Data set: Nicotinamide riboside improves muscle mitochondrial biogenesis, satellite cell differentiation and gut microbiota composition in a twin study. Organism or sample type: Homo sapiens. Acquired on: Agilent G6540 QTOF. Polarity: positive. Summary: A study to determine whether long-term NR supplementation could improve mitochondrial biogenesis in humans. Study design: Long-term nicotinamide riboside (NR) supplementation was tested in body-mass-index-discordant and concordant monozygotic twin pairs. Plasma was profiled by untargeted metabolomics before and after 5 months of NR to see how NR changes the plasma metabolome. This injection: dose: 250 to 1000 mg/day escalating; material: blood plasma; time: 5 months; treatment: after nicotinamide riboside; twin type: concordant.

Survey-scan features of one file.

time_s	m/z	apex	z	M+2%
150	290.287	3.9e2	-	-
150	257.222	7.4e2	-	-
150	316.321	6.1e2	-	-
150	59.060	5.1e2	-	-
150	158.118	4.9e2	-	-
150	398.374	4.4e2	-	-
150	234.100	4.2e2	-	-
150	347.317	4.1e2	-	-
151	380.337	2.1e3	-	-
151	194.118	2.0e3	-	-
151	336.314	1.1e3	-	-
151	193.141	5.4e2	-	-
151	224.133	5.2e2	-	-
151	430.291	4.9e2	-	-
151	272.232	7.9e2	-	-
151	520.340	7.5e2	-	-
151	158.964	4.8e2	-	-
151	145.076	4.0e2	-	-
152	600.468	1.1e3	-	-
152	172.133	4.4e2	-	-
153	365.347	4.1e2	-	-
153	260.150	1.4e3	-	-
153	382.381	8.0e2	-	-
153	266.223	7.2e2	-	-
153	708.494	5.5e2	-	-
153	213.195	4.7e2	-	-
153	261.151	4.6e2	-	-
153	162.126	4.1e2	-	-
154	122.054	9.0e2	-	-
154	359.124	8.6e2	-	-
154	242.223	6.6e2	-	-
154	391.346	5.1e2	-	-
154	133.076	4.5e2	-	-
154	347.312	4.0e2	-	-
155	279.171	1.1e3	-	-
155	158.068	8.6e2	-	-
155	226.178	6.8e2	-	-
155	923.018	6.7e2	-	-
155	277.184	5.7e2	-	-
155	422.353	5.1e2	-	-
155	494.811	4.7e2	-	-
155	105.954	1.7e3	-	-
155	243.134	7.8e2	-	-
155	428.383	7.2e2	-	-
155	358.093	6.7e2	-	-
155	141.102	4.6e2	-	-
155	528.425	3.7e2	-	-
156	122.082	1.7e3	-	-
156	702.536	6.0e2	-	-
156	210.160	5.8e2	-	-
156	256.176	5.0e2	-	-
156	105.042	4.7e2	-	-
156	498.401	4.2e2	-	-
156	306.280	3.7e2	-	-
156	548.855	3.7e2	-	-
156	190.050	1.6e3	-	-
156	259.014	1.2e3	-	-
156	199.127	7.2e2	-	-
156	386.125	6.5e2	-	-
156	425.372	5.5e2	-	-
156	784.581	4.9e2	-	-
156	111.091	4.6e2	-	-
156	364.141	4.5e2	-	-
156	300.041	4.5e2	-	-
156	685.439	4.4e2	-	-
156	406.330	3.7e2	-	-
157	288.089	4.9e2	-	-
157	213.145	3.8e2	-	-
157	302.201	3.8e2	-	-
158	227.174	1.2e3	-	-
158	229.199	7.2e2	-	-
158	171.148	4.8e2	-	-
158	435.179	3.7e2	-	-
158	142.097	5.6e2	-	-
158	153.138	5.0e2	-	-
159	290.284	4.9e2	-	-
159	365.343	4.8e2	-	-
159	211.143	4.7e2	-	-
159	309.297	4.3e2	-	-
159	107.070	3.9e2	-	-
159	146.116	1.3e3	-	-
159	276.193	7.7e2	-	-
159	90.935	6.2e2	-	-
159	347.316	3.8e2	-	-
159	128.107	3.7e2	-	-
160	209.103	1.8e3	-	-
160	231.084	1.3e3	-	-
160	208.135	5.4e2	-	-
160	410.346	4.0e2	-	-
161	239.148	1.1e3	-	-
161	312.328	9.6e2	-	-
161	228.229	5.3e2	-	-
161	226.129	5.0e2	-	-
161	131.162	4.9e2	-	-
161	528.440	4.7e2	-	-
161	227.172	1.5e3	-	-
161	143.118	1.1e3	-	-
161	147.984	6.4e2	-	-
161	203.140	5.6e2	-	-
161	189.123	5.1e2	-	-
